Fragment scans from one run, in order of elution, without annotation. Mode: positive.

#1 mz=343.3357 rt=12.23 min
184.1116 ... 4
243.1371 ... 4
271.2000 ... 28
272.1068 ... 4
280.2884 ... 100
287.1357 ... 4
298.2811 ... 9
312.9978 ... 10
325.3187 ... 30
326.3245 ... 19

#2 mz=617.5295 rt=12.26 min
110.9951 ... 4
133.0866 ... 5
377.1524 ... 18
378.1531 ... 4
422.7527 ... 4
431.2879 ... 4
557.2670 ... 10
558.2637 ... 6
585.2653 ... 100
586.2675 ... 36

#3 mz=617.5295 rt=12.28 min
291.2405 ... 4
320.2330 ... 12
557.2216 ... 14
561.1594 ... 6
581.6275 ... 6
582.5210 ... 10
585.3108 ... 100
586.2953 ... 36
599.3672 ... 38
600.5838 ... 10

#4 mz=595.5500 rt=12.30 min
108.0454 ... 29
279.3284 ... 7
297.9101 ... 7
310.3350 ... 6
394.6867 ... 7
502.1063 ... 12
552.0949 ... 6
578.1427 ... 100
579.1446 ... 14

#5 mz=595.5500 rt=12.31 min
396.2427 ... 36
502.1388 ... 5
535.2729 ... 4
539.2992 ... 9
550.4298 ... 6
553.3109 ... 4
566.7701 ... 4
577.1548 ... 17
578.1721 ... 100
579.1301 ... 22

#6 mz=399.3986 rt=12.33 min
199.0511 ... 6
200.1237 ... 100
200.9513 ... 3
255.2236 ... 2
299.1130 ... 50
327.2163 ... 2
339.2239 ... 2
367.2494 ... 3
381.2875 ... 15
382.2498 ... 4

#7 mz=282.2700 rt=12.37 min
180.1180 ... 3
245.2013 ... 4
246.2270 ... 4
247.2216 ... 39
250.1270 ... 5
264.2339 ... 12
265.2317 ... 100

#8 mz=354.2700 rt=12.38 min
103.0764 ... 100
208.1394 ... 4
246.1796 ... 7
264.2059 ... 12
282.2169 ... 10
285.0142 ... 12
299.1631 ... 4
300.2277 ... 5
346.8912 ... 6
354.2749 ... 25

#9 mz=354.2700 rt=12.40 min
103.0951 ... 100
175.0537 ... 53
264.2075 ... 20
267.1004 ... 36
281.2657 ... 17
282.2767 ... 98
309.2610 ... 40
318.3148 ... 20
336.2708 ... 72
337.2955 ... 87

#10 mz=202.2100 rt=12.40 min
201.2066 ... 21
202.0329 ... 1
202.0800 ... 100
202.1174 ... 1
202.1576 ... 2
202.2095 ... 32

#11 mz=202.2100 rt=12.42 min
86.1171 ... 5
88.0738 ... 100
101.0977 ... 9
102.1321 ... 88
103.1062 ... 87
117.1556 ... 33
124.1222 ... 8
126.1532 ... 10
144.1576 ... 9
199.2002 ... 8

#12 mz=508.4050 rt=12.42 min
223.0541 ... 100
241.0648 ... 11
252.9021 ... 6
279.1172 ... 31
297.1290 ... 11
369.1844 ... 7
373.8661 ... 6
397.0624 ... 13
453.1257 ... 64
454.4658 ... 6

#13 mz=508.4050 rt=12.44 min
222.9630 ... 14
279.1238 ... 8
309.2039 ... 8
449.0873 ... 24
453.0820 ... 100
454.2622 ... 5
463.2545 ... 4
473.4746 ... 5
490.3332 ... 26
491.3043 ... 14

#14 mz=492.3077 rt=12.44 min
184.0755 ... 15
195.0385 ... 16
228.2331 ... 5
323.3824 ... 5
353.1922 ... 12
371.0975 ... 5
391.1482 ... 9
417.0291 ... 4
447.2110 ... 100
487.2487 ... 4

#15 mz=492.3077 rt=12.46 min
194.9942 ... 54
286.1382 ... 7
432.3325 ... 8
436.2815 ... 5
447.2426 ... 100
448.2816 ... 7
460.2762 ... 5
474.3857 ... 25
475.3365 ... 19
483.8413 ... 11

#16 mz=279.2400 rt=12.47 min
139.0754 ... 100
210.7920 ... 85
238.0779 ... 87
253.9892 ... 84

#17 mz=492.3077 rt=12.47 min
194.9597 ... 63
429.3292 ... 6
432.2260 ... 10
436.1605 ... 5
447.2380 ... 100
448.1892 ... 6
457.3225 ... 8
474.1933 ... 31
475.3143 ... 22
483.8226 ... 10

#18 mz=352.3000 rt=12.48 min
95.0863 ... 18
109.1022 ... 17
123.1175 ... 13
223.8924 ... 8
268.7617 ... 7
317.2558 ... 15
317.2861 ... 14
322.7531 ... 7
334.2760 ... 9
335.2982 ... 100

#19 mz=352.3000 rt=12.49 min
280.2415 ... 8
289.2976 ... 6
293.2345 ... 6
294.3070 ... 9
296.2356 ... 7
307.1515 ... 12
317.3242 ... 17
320.2176 ... 8
334.3150 ... 49
335.3590 ... 100

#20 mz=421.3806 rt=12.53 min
114.9110 ... 6
119.0483 ... 6
160.0202 ... 7
160.1378 ... 5
200.2025 ... 12
337.0271 ... 79
342.2647 ... 6
369.2914 ... 6
393.0909 ... 100

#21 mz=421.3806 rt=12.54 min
222.1636 ... 97
349.2927 ... 14
361.4182 ... 19
365.2735 ... 16
375.2950 ... 20
385.1906 ... 9
393.1060 ... 84
394.1142 ... 10
403.2466 ... 100
404.3027 ... 53

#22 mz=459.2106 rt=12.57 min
297.1362 ... 3
347.1286 ... 3
353.2086 ... 65
387.1958 ... 34
403.1580 ... 100
441.3718 ... 6

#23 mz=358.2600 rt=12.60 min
191.1138 ... 6
298.2147 ... 5
299.1832 ... 9
302.1723 ... 5
309.2005 ... 4
313.0713 ... 12
323.1779 ... 4
326.2512 ... 4
340.2405 ... 22
341.1865 ... 100

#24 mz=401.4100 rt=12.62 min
202.2328 ... 34
243.1425 ... 20
299.1526 ... 25
345.2947 ... 24
355.3017 ... 45
363.2567 ... 19
365.2640 ... 26
369.2013 ... 37
383.2814 ... 100
384.2276 ... 30

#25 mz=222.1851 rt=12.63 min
165.0560 ... 6
166.0593 ... 11
173.9401 ... 1
176.1164 ... 1
179.1077 ... 3
180.1114 ... 11
190.1249 ... 2
194.1263 ... 3
212.9699 ... 1
222.1848 ... 100

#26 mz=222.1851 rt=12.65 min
86.0250 ... 9
138.1731 ... 15
165.0701 ... 89
166.0801 ... 100
176.2265 ... 14
180.1671 ... 9
194.2379 ... 19
204.0417 ... 64
204.9340 ... 24
207.1856 ... 8

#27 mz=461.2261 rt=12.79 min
109.0426 ... 1
165.0330 ... 8
175.0900 ... 1
241.0650 ... 3
297.1285 ... 4
353.1913 ... 44
405.1636 ... 16
461.2264 ... 100

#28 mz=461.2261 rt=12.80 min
297.1072 ... 3
349.0930 ... 3
353.2002 ... 100
353.8570 ... 5
405.1358 ... 99
405.7683 ... 5

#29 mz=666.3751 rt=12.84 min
223.0542 ... 2
271.2086 ... 6
279.1170 ... 10
335.1800 ... 9
433.1574 ... 5
453.1266 ... 6
509.1897 ... 38
565.2531 ... 17
621.3159 ... 100

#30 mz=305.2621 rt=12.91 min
89.1181 ... 10
151.1210 ... 58
179.1644 ... 15
249.1764 ... 22
259.1663 ... 15
269.2266 ... 14
273.1698 ... 30
277.1817 ... 16
287.2039 ... 100
288.1675 ... 40

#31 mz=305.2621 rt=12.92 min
151.0322 ... 61
179.0886 ... 9
193.0878 ... 12
249.0472 ... 12
259.2029 ... 15
269.2485 ... 12
273.1493 ... 23
277.3113 ... 12
287.2056 ... 100
288.2170 ... 31

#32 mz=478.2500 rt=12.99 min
200.1784 ... 68
201.1250 ... 67
202.1781 ... 41
222.2777 ... 12
421.1853 ... 36
422.1935 ... 100
433.3068 ... 18
446.3407 ... 13
460.3069 ... 37
461.2954 ... 27

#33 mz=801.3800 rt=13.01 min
219.1967 ... 100
259.1519 ... 19
345.1690 ... 33
698.0488 ... 47
706.9775 ... 49
741.0333 ... 39
749.8625 ... 100
783.3112 ... 23
783.9124 ... 60
784.5291 ... 39

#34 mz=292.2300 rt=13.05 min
156.0270 ... 9
232.1870 ... 9
236.1997 ... 10
246.2492 ... 12
249.2047 ... 12
250.2571 ... 29
257.1432 ... 28
260.1792 ... 15
274.1868 ... 86
275.1873 ... 100

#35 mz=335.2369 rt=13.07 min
148.9687 ... 26
205.0529 ... 41
223.1649 ... 32
277.1788 ... 31
279.1013 ... 32
289.2934 ... 22
299.3037 ... 21
303.2253 ... 21
317.2591 ... 100
318.2870 ... 32

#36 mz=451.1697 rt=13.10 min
331.1515 ... 5
377.2083 ... 3
387.2464 ... 61
395.1378 ... 100
433.1617 ... 56

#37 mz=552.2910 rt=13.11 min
331.1337 ... 4
387.1974 ... 15
395.1062 ... 18
433.1589 ... 10
451.1693 ... 100

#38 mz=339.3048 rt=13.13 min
109.1026 ... 22
165.0327 ... 34
249.1871 ... 26
251.1304 ... 36
275.0710 ... 100
283.1564 ... 21
303.2348 ... 23
321.0322 ... 43
321.2465 ... 51
321.2810 ... 22

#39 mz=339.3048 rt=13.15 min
251.2364 ... 6
267.2778 ... 11
275.1756 ... 10
279.2568 ... 7
283.1517 ... 9
294.2183 ... 100
303.2794 ... 9
307.2309 ... 15
321.2335 ... 76
322.1726 ... 11

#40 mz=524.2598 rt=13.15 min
108.0456 ... 95
195.0438 ... 83
196.0472 ... 48
239.0484 ... 50
380.9274 ... 29
393.1851 ... 100
425.1190 ... 53
426.1209 ... 85
469.1190 ... 94
482.1835 ... 34

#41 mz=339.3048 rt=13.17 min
251.0666 ... 5
267.1157 ... 10
275.1836 ... 10
283.1822 ... 10
293.3212 ... 6
294.2184 ... 100
303.2595 ... 7
307.2737 ... 19
321.1678 ... 59
322.2199 ... 10

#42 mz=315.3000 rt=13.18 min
175.0226 ... 6
187.1334 ... 5
259.0221 ... 13
269.1714 ... 9
270.1985 ... 100
279.1798 ... 8
283.2078 ... 9
287.2358 ... 5
297.2858 ... 34
298.2630 ... 4

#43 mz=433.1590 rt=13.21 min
98.9853 ... 3
117.0112 ... 5
147.1184 ... 7
215.1452 ... 2
223.0543 ... 3
245.0000 ... 15
279.1174 ... 2
321.0319 ... 8
377.0955 ... 17
433.1586 ... 100

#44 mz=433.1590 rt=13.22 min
159.0807 ... 2
215.1228 ... 6
223.0387 ... 7
244.9474 ... 8
279.0801 ... 20
321.0064 ... 38
335.2644 ... 4
377.1051 ... 100
415.3421 ... 4
416.4075 ... 3

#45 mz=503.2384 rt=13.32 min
135.1181 ... 2
149.0379 ... 2
165.0329 ... 2
217.1011 ... 51
297.1284 ... 3
315.1390 ... 3
353.1911 ... 15
371.2019 ... 3
447.1740 ... 47
503.2372 ... 100

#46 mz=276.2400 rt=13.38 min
121.1024 ... 8
135.1185 ... 13
147.1184 ... 15
149.1337 ... 21
161.1341 ... 27
175.1505 ... 14
217.1976 ... 12
231.2136 ... 12
241.1982 ... 29
259.2083 ... 100

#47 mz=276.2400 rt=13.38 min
135.1521 ... 7
149.0817 ... 7
161.1290 ... 12
173.2244 ... 4
175.1674 ... 11
231.2415 ... 6
241.2354 ... 21
258.1631 ... 11
259.2079 ... 100
260.1790 ... 3

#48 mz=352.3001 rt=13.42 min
294.2446 ... 100
296.3554 ... 22
306.2397 ... 6
307.2502 ... 10
309.1923 ... 6
311.2149 ... 8
317.2333 ... 19
320.2630 ... 8
334.2794 ... 82
335.3050 ... 58

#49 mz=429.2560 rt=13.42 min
98.9853 ... 100
144.1782 ... 8
149.0457 ... 18
205.0972 ... 8
208.9544 ... 34
233.1547 ... 11
341.0172 ... 17
359.0312 ... 58
383.2978 ... 14
402.7511 ... 8

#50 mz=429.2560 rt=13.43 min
229.1605 ... 10
233.1777 ... 21
318.9969 ... 52
339.2788 ... 8
341.1328 ... 79
373.2011 ... 12
383.4185 ... 51
393.1428 ... 13
411.2434 ... 100
412.2958 ... 18

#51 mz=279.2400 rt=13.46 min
95.0866 ... 71
99.0815 ... 48
109.1024 ... 63
123.1181 ... 43
137.1339 ... 28
147.1184 ... 87
165.1292 ... 59
243.2134 ... 47
261.2241 ... 100
262.2275 ... 34

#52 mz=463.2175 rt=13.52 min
347.3361 ... 12
375.4285 ... 12
407.0949 ... 90
417.3062 ... 100
427.2682 ... 33
428.3582 ... 10
431.3324 ... 18
434.1767 ... 15
445.3314 ... 80
446.2420 ... 47

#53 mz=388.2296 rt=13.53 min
163.0769 ... 22
261.1865 ... 39
262.1905 ... 59
274.1919 ... 35
296.2444 ... 19
331.1303 ... 24
332.1366 ... 100
342.2545 ... 77
344.2721 ... 45
371.2373 ... 17

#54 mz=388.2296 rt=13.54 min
163.0494 ... 31
261.2264 ... 17
262.1445 ... 23
332.1582 ... 59
342.2311 ... 41
343.1589 ... 91
344.2523 ... 100
352.2818 ... 13
370.2480 ... 30
371.1724 ... 72

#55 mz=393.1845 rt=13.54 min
141.0714 ... 1
151.0170 ... 1
163.0173 ... 2
175.0172 ... 1
227.0487 ... 1
239.0493 ... 1
337.0271 ... 22
350.2038 ... 1
393.1844 ... 100

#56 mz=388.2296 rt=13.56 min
163.0465 ... 22
262.1425 ... 33
316.2037 ... 18
331.1987 ... 17
332.1037 ... 41
342.2089 ... 51
343.1526 ... 85
344.2504 ... 100
370.2471 ... 43
371.3027 ... 77

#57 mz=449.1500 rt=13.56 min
99.0273 ... 12
147.1181 ... 9
189.1655 ... 2
197.0049 ... 4
260.9947 ... 40
337.0277 ... 32
354.1942 ... 3
369.1668 ... 2
393.0909 ... 99
449.1470 ... 100

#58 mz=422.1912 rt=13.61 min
361.3755 ... 3
362.2908 ... 3
366.1837 ... 6
376.4487 ... 3
377.2648 ... 8
386.3124 ... 3
390.1176 ... 2
394.3515 ... 6
404.3015 ... 14
405.1730 ... 100

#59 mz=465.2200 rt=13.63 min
257.9398 ... 23
258.9497 ... 56
405.1970 ... 36
409.0818 ... 74
419.3967 ... 38
433.2363 ... 30
436.1943 ... 42
446.7130 ... 26
447.3551 ... 100
448.4137 ... 49

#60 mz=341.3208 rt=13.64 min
95.0865 ... 6
121.1024 ... 7
157.1717 ... 6
181.1605 ... 16
211.1821 ... 8
223.1722 ... 10
233.1555 ... 7
251.1669 ... 76
269.1776 ... 100
323.2038 ... 13

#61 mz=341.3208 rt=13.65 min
251.1243 ... 100
269.1276 ... 26
277.2087 ... 7
278.1414 ... 14
281.2025 ... 15
293.2060 ... 22
295.3616 ... 12
296.2530 ... 82
323.2274 ... 83
324.1913 ... 41

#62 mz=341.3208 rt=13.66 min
251.1662 ... 100
269.1723 ... 28
278.2823 ... 11
281.3082 ... 18
293.3038 ... 30
295.3111 ... 12
296.2786 ... 81
305.2289 ... 10
323.2341 ... 94
324.2431 ... 61

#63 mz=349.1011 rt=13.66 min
119.0272 ... 18
175.0174 ... 42
227.0494 ... 8
231.0806 ... 10
293.0374 ... 60
349.1006 ... 100

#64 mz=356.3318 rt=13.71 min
111.9030 ... 4
153.0918 ... 4
220.1796 ... 8
237.9446 ... 4
238.1891 ... 14
266.1854 ... 16
286.0128 ... 12
287.0109 ... 7
318.2437 ... 100
320.2495 ... 7

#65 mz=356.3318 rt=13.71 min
238.0876 ... 22
266.1846 ... 20
284.1466 ... 22
307.1503 ... 10
311.2501 ... 13
318.2388 ... 100
320.2803 ... 12
324.2083 ... 12
338.2855 ... 75
339.1847 ... 40

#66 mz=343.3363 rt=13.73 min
153.9671 ... 5
175.0169 ... 21
227.0492 ... 25
249.8014 ... 5
260.1437 ... 18
283.1125 ... 40
287.0709 ... 100
313.0063 ... 9
313.1296 ... 5
325.0382 ... 5

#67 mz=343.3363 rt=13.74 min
243.1918 ... 14
260.2626 ... 9
280.3055 ... 97
283.1841 ... 17
287.0659 ... 100
288.1282 ... 11
297.2897 ... 16
298.2946 ... 39
313.0468 ... 23
325.2254 ... 58

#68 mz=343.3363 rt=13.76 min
243.0907 ... 20
260.2060 ... 8
280.2368 ... 99
283.2098 ... 13
287.0208 ... 100
298.2055 ... 41
311.2033 ... 18
313.0704 ... 18
325.3309 ... 44
326.2721 ... 12

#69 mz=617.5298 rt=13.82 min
320.3122 ... 20
491.5751 ... 32
529.2942 ... 18
559.3516 ... 28
561.3132 ... 22
572.4087 ... 28
586.2812 ... 32
599.5585 ... 80
600.3913 ... 100
605.9042 ... 25

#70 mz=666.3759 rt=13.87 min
215.1455 ... 3
223.0546 ... 3
271.2091 ... 6
279.1171 ... 8
335.1808 ... 10
433.1591 ... 4
453.1273 ... 6
509.1908 ... 38
565.2547 ... 17
621.3170 ... 100

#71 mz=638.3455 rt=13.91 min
146.1193 ... 7
167.1317 ... 3
244.1860 ... 3
337.0252 ... 3
393.0892 ... 10
394.0934 ... 6
525.1776 ... 6
526.1877 ... 25
581.2476 ... 14
582.2517 ... 100

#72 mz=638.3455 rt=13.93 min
525.1623 ... 3
526.4139 ... 4
581.2305 ... 14
582.2953 ... 100
583.3667 ... 7
593.4863 ... 3
620.3620 ... 6
621.3483 ... 25

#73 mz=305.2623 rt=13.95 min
89.1176 ... 10
151.1277 ... 56
179.1084 ... 20
245.2025 ... 14
249.1608 ... 10
259.2466 ... 14
261.3102 ... 10
269.2483 ... 11
287.3365 ... 97
288.3012 ... 100

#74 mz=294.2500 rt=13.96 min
151.1133 ... 10
161.1342 ... 9
170.1193 ... 24
231.2131 ... 10
234.1594 ... 16
241.1977 ... 8
249.2240 ... 10
259.2083 ... 19
276.2352 ... 11
277.2191 ... 100

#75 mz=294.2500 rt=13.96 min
170.0520 ... 33
196.1446 ... 3
210.1317 ... 10
221.0815 ... 4
224.1615 ... 5
234.1337 ... 14
241.1781 ... 6
259.1674 ... 20
276.1768 ... 79
277.1518 ... 100

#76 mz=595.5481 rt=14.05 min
452.0502 ... 38
502.1269 ... 22
535.3524 ... 22
539.2883 ... 52
549.4424 ... 24
550.8008 ... 28
563.3664 ... 44
564.5892 ... 90
577.3803 ... 100
578.3577 ... 58

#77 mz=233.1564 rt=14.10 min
80.9990 ... 6
137.1788 ... 7
147.1300 ... 7
149.1541 ... 19
173.2225 ... 6
177.2309 ... 19
201.0724 ... 8
205.1478 ... 39
215.1924 ... 100
216.0238 ... 5

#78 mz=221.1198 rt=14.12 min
109.0986 ... 2
123.1589 ... 6
161.0256 ... 33
163.1651 ... 4
165.0210 ... 53
175.1272 ... 3
179.1205 ... 7
193.0583 ... 5
203.0648 ... 100
204.0025 ... 4

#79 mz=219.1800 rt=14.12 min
93.0712 ... 1
95.0503 ... 2
105.0460 ... 2
107.0867 ... 1
121.1026 ... 1
135.1181 ... 1
141.0020 ... 22
149.1344 ... 1
203.1451 ... 1
219.1767 ... 100

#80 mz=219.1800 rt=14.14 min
109.0595 ... 17
121.0146 ... 12
135.1458 ... 18
141.0094 ... 27
149.1921 ... 45
159.0299 ... 30
163.1231 ... 48
177.1180 ... 26
191.1537 ... 25
201.0678 ... 100

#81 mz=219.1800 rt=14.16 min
107.1303 ... 15
121.1353 ... 17
135.1761 ... 23
141.0596 ... 48
149.1707 ... 27
159.1483 ... 32
163.1623 ... 35
177.1370 ... 15
191.1978 ... 22
201.1746 ... 100

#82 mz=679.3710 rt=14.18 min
373.0159 ... 9
395.2540 ... 10
521.1974 ... 9
563.2828 ... 12
619.4537 ... 20
623.4473 ... 33
637.2380 ... 10
647.4146 ... 21
661.4572 ... 69
662.4120 ... 100

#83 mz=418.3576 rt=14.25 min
254.0866 ... 71
346.1543 ... 12
355.3294 ... 27
358.2654 ... 13
361.1508 ... 13
362.1725 ... 100
372.2667 ... 15
373.2655 ... 89
400.3696 ... 47
401.3941 ... 67

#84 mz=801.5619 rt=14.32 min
203.1628 ... 6
219.0766 ... 100
698.4366 ... 4
716.3771 ... 6
725.7694 ... 4
728.5436 ... 9
781.4325 ... 3
783.3708 ... 10
784.4580 ... 41
785.3405 ... 4

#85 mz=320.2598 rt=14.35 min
90.0581 ... 7
151.1418 ... 33
152.1426 ... 9
231.9825 ... 10
263.1674 ... 19
264.2421 ... 34
278.1339 ... 13
285.2349 ... 16
288.2648 ... 22
303.3126 ... 100

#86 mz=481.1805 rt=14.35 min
113.0011 ... 2
165.0330 ... 9
181.0279 ... 4
195.0438 ... 47
283.1125 ... 4
313.1233 ... 10
369.0540 ... 10
369.1867 ... 13
425.1171 ... 100
481.1803 ... 45

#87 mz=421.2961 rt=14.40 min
93.0708 ... 8
107.0867 ... 12
109.1023 ... 29
111.0811 ... 4
125.0971 ... 9
135.0814 ... 15
155.1082 ... 50
172.1349 ... 100
173.1190 ... 22
280.2646 ... 5

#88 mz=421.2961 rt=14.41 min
107.0580 ... 10
125.0450 ... 9
134.9878 ... 13
155.0191 ... 10
171.1298 ... 8
172.0599 ... 100
188.0496 ... 28
275.9977 ... 77
304.2849 ... 7
376.2014 ... 53

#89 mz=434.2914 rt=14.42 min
280.1219 ... 23
321.0978 ... 20
322.1278 ... 26
323.0073 ... 11
371.3814 ... 13
377.1649 ... 31
378.0919 ... 100
389.3011 ... 14
416.4116 ... 19
417.3155 ... 13

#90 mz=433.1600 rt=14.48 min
215.0703 ... 10
222.9581 ... 9
244.9272 ... 11
279.0316 ... 28
320.9799 ... 35
335.0923 ... 6
377.0651 ... 100
387.2683 ... 3
415.0932 ... 5
416.2639 ... 3

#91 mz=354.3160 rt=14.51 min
100.0340 ... 6
103.0765 ... 38
200.9153 ... 7
285.0112 ... 10
293.2518 ... 7
318.2435 ... 100
347.0679 ... 6

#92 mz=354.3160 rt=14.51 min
103.0590 ... 27
175.1466 ... 11
267.0674 ... 10
294.2641 ... 7
308.2188 ... 5
309.3061 ... 7
318.2260 ... 100
325.0312 ... 5
336.3174 ... 30
337.3331 ... 14

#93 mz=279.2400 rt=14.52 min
123.0715 ... 13
127.0426 ... 18
135.0485 ... 16
137.0335 ... 12
165.0802 ... 11
209.0594 ... 11
223.1522 ... 11
243.1624 ... 40
261.1356 ... 100
262.2467 ... 20

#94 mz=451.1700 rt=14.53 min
387.2061 ... 14
394.1514 ... 4
395.1269 ... 100
395.9079 ... 4
433.1742 ... 15

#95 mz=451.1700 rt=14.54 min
387.1878 ... 15
394.2782 ... 5
395.1225 ... 100
395.9703 ... 2
433.1740 ... 14

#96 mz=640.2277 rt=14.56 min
433.1788 ... 12
481.3118 ... 9
583.3636 ... 31
584.3917 ... 37
595.2653 ... 100
598.2517 ... 17
605.5064 ... 19
621.4470 ... 12
622.4481 ... 27
623.5285 ... 38

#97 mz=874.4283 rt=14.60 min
245.2682 ... 7
263.2384 ... 16
280.1952 ... 56
426.3247 ... 3
509.0886 ... 7
539.1013 ... 38
565.1293 ... 14
595.1371 ... 100
595.8118 ... 4

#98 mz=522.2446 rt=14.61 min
449.1664 ... 100
450.1292 ... 3
466.1967 ... 11
480.3676 ... 2
503.2827 ... 2
505.2647 ... 32
514.2266 ... 3

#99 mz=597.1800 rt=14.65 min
117.0113 ... 5
147.1185 ... 4
148.1210 ... 2
239.0499 ... 1
297.1189 ... 2
407.0102 ... 12
408.0142 ... 18
409.0151 ... 29
541.1072 ... 2
597.1752 ... 100

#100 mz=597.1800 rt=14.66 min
407.0553 ... 5
408.0430 ... 6
409.0346 ... 6
511.1267 ... 3
539.2944 ... 3
540.2067 ... 23
541.1710 ... 100
541.8745 ... 5
567.2184 ... 24

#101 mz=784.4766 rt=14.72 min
280.3058 ... 9
368.2580 ... 41
558.7377 ... 4
724.5366 ... 7
727.9000 ... 24
728.5024 ... 100
735.3638 ... 4
763.8353 ... 6
766.3765 ... 39
767.5898 ... 27

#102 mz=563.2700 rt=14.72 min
97.0512 ... 9
179.0496 ... 13
199.9024 ... 9
313.1214 ... 16
331.1353 ... 12
369.1865 ... 100
387.1990 ... 22
434.2003 ... 23
507.1977 ... 37
518.2575 ... 11

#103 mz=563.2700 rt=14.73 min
331.2459 ... 17
369.2352 ... 35
387.2534 ... 29
433.2856 ... 11
465.2418 ... 10
507.2101 ... 100
518.2693 ... 75
527.6544 ... 13
545.4077 ... 58
546.5811 ... 15

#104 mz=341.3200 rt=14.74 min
90.9233 ... 61
95.0867 ... 100
97.1018 ... 70
109.1023 ... 88
149.1341 ... 78
175.0187 ... 83
211.9030 ... 52
247.0541 ... 93
284.1669 ... 51
323.2083 ... 74

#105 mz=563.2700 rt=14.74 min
331.1581 ... 21
369.2535 ... 55
387.2667 ... 22
434.3345 ... 6
507.1931 ... 100
517.4114 ... 12
518.2935 ... 67
527.5460 ... 13
545.4742 ... 58
546.4893 ... 14

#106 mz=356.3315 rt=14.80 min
267.8459 ... 14
283.2343 ... 33
284.2028 ... 100
284.9964 ... 12
300.2238 ... 17
310.2397 ... 10
318.2470 ... 23
321.2973 ... 9
338.3560 ... 87
339.2641 ... 29

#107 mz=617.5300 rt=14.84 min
221.9187 ... 56
280.2585 ... 95
298.9435 ... 51
309.1327 ... 45
312.1019 ... 48
320.2461 ... 100
321.8076 ... 66
394.2953 ... 49
422.7766 ... 50
507.4057 ... 62

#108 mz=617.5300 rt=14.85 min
320.2656 ... 100
349.3088 ... 7
460.3300 ... 14
503.9673 ... 6
559.4608 ... 7
561.1614 ... 8
572.5602 ... 12
581.4794 ... 17
599.6110 ... 65
600.4606 ... 77

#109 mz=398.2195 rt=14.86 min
164.1011 ... 12
165.0518 ... 21
166.0695 ... 7
192.1117 ... 8
193.0851 ... 4
194.0790 ... 19
210.0741 ... 88
236.0913 ... 15
282.0924 ... 100
380.3226 ... 5

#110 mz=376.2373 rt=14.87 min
91.0554 ... 35
117.0111 ... 51
147.0226 ... 30
147.0571 ... 32
198.2206 ... 23
232.9963 ... 22
244.9992 ... 38
280.2588 ... 21
297.1277 ... 100
321.0322 ... 65

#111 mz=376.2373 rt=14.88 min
146.9645 ... 7
297.1939 ... 14
320.1712 ... 13
321.1113 ... 100
330.3224 ... 9
331.3560 ... 11
334.2881 ... 9
357.3561 ... 10
358.3821 ... 52
359.3594 ... 93

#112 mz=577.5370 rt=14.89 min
280.2807 ... 24
296.3134 ... 15
435.2680 ... 24
467.2667 ... 63
505.3461 ... 17
519.2462 ... 56
521.2064 ... 17
524.5348 ... 17
559.4517 ... 95
560.5219 ... 100

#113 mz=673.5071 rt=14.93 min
320.2523 ... 44
376.2652 ... 41
577.3839 ... 30
613.2886 ... 39
615.3502 ... 25
628.4296 ... 23
637.6321 ... 47
655.2750 ... 73
656.3204 ... 100
664.8333 ... 30

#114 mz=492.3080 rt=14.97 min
194.9196 ... 100
282.3417 ... 5
429.3035 ... 4
433.1968 ... 3
447.2185 ... 11
457.4513 ... 4
460.2029 ... 3
474.3382 ... 28
475.2250 ... 17
483.7607 ... 14

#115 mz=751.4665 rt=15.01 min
320.3126 ... 21
376.4433 ... 21
454.2435 ... 32
664.5991 ... 28
693.6422 ... 22
715.4696 ... 30
719.5066 ... 50
733.4833 ... 57
734.4520 ... 27
751.4558 ... 100

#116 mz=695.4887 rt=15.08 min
336.3485 ... 15
361.7362 ... 17
397.8878 ... 50
623.3641 ... 18
632.4919 ... 26
635.4588 ... 35
639.2062 ... 100
640.2945 ... 16
663.5974 ... 71
677.6902 ... 31

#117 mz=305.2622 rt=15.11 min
151.0479 ... 40
179.1023 ... 16
243.2487 ... 11
249.2325 ... 12
259.2887 ... 11
269.2200 ... 11
273.2528 ... 11
277.2827 ... 13
287.1818 ... 100
288.2570 ... 48

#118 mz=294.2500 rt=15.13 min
119.0869 ... 20
137.0976 ... 13
151.1134 ... 10
165.0929 ... 14
170.1194 ... 21
231.2132 ... 30
249.2242 ... 11
259.2086 ... 23
276.2351 ... 11
277.2194 ... 100

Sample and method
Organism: Mus musculus
MS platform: LTQ Orbitrap Velos
Preparation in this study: Lipid extraction from about 2x10^5 dendritic cells; LC-MS in positive ion mode on an LTQ Orbitrap Velos.
Study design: Lipidomics of mouse dendritic cells infected with wild-type West Nile virus (NY strain), compared with mock-inoculated and untreated cells. Cells were sampled over a time course from 0 to 24 hours with two biological replicates per condition.
This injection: material: dendritic cells; time: 4 h; treatment: West Nile virus wild type (WNV-NY); method: lipidomics, positive mode, LTQ Orbitrap Velos
Study: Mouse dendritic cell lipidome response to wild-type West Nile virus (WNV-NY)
